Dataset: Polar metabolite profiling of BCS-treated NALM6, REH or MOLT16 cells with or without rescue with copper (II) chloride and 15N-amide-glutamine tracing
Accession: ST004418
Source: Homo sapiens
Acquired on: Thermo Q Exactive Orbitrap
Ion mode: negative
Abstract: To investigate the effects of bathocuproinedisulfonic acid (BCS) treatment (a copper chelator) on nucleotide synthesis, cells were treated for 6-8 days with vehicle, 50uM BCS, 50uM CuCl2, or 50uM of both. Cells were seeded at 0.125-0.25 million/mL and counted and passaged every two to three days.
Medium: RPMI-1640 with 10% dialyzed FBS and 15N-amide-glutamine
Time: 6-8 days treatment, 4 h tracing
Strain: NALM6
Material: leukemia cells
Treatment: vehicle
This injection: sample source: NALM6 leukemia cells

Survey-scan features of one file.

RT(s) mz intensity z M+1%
194 374.246 2.5e5 - -
194 95.025 2.4e5 - -
194 294.180 2.3e5 - -
194 111.058 2.1e5 - -
194 179.990 2.1e5 - -
194 396.961 1.8e5 - -
194 97.041 1.8e5 - -
194 243.180 1.7e5 - -
194 227.105 1.6e5 - -
194 133.996 1.6e5 - -
194 246.100 1.6e5 - -
194 105.047 1.6e5 - -
194 168.014 1.6e5 - -
197 122.993 2.3e6 - -
197 378.990 7.8e5 1 17
197 186.006 4.7e5 - -
197 207.996 2.1e5 - -
199 167.995 2.4e6 1 7
199 257.982 1.6e6 1 12
199 161.011 5.6e5 - -
199 454.970 5.1e5 - -
199 364.986 4.7e5 - -
199 486.942 2.2e5 - -
200 123.010 1.3e6 - -
200 117.021 8.3e5 - -
200 135.032 5.6e5 - -
200 152.001 2.7e5 - -
200 287.998 2.4e5 - -
200 788.547 1.8e5 - -
200 177.998 1.4e5 - -
200 128.037 1.3e5 - -
201 396.999 1.5e6 - -
201 89.025 8.6e5 - -
201 461.909 5.4e5 - -
201 71.014 2.3e5 - -
201 204.977 1.7e5 - -
203 321.966 2.6e5 - -
203 462.901 1.9e5 - -
203 87.045 2.3e5 - -
203 297.154 1.4e5 - -
203 806.593 1.4e5 - -
204 138.988 2.1e6 - -
204 290.980 7.7e5 - -
204 153.989 2.4e5 - -
204 886.554 1.4e5 - -
204 764.564 1.3e5 - -
206 552.937 4.2e5 - -
206 152.973 1.9e6 - -
206 412.956 1.1e6 - -
206 168.968 5.4e5 - -
206 184.895 1.9e5 - -
206 426.994 1.6e5 - -
206 230.995 1.4e5 - -
207 123.010 2.4e6 1 9
207 152.984 3.0e5 - -
207 106.997 2.1e5 - -
207 168.068 2.0e5 - -
207 367.981 1.8e5 - -
207 169.016 1.4e5 - -
209 186.966 2.1e5 - -
210 427.927 2.4e5 - -
210 107.993 2.3e6 - -
210 153.990 3.6e5 - -
210 392.987 3.0e5 - -
210 398.003 2.7e5 - -
210 276.981 2.7e5 1 25
210 179.993 2.6e5 - -
210 268.047 1.7e5 - -
210 99.020 1.6e5 - -
210 139.983 1.5e5 - -
210 444.931 1.5e5 - -
211 448.920 3.6e5 - -
212 151.965 1.1e6 - -
212 153.008 1.1e6 - -
212 260.923 6.1e5 - -
212 122.997 2.3e5 - -
212 80.981 2.0e5 - -
212 145.016 1.5e5 - -
212 188.954 1.3e5 - -
213 854.883 2.4e6 1 31
213 366.980 1.5e6 - -
213 426.914 1.1e6 - -
213 367.971 1.1e6 - -
213 150.987 8.8e5 - -
213 426.977 5.0e5 - -
213 115.005 4.6e5 - -
213 94.996 4.5e5 - -
213 83.014 4.3e5 - -
213 152.984 4.0e5 - -
213 426.697 3.9e5 1 18
213 426.985 2.1e5 - -
213 175.026 2.0e5 - -
213 166.986 2.0e5 - -
213 96.999 1.9e5 - -
213 172.955 1.9e5 - -
213 183.954 1.8e5 - -
213 404.930 1.7e5 - -
213 171.963 1.5e5 - -
213 230.995 1.4e5 - -
213 402.968 1.3e5 - -
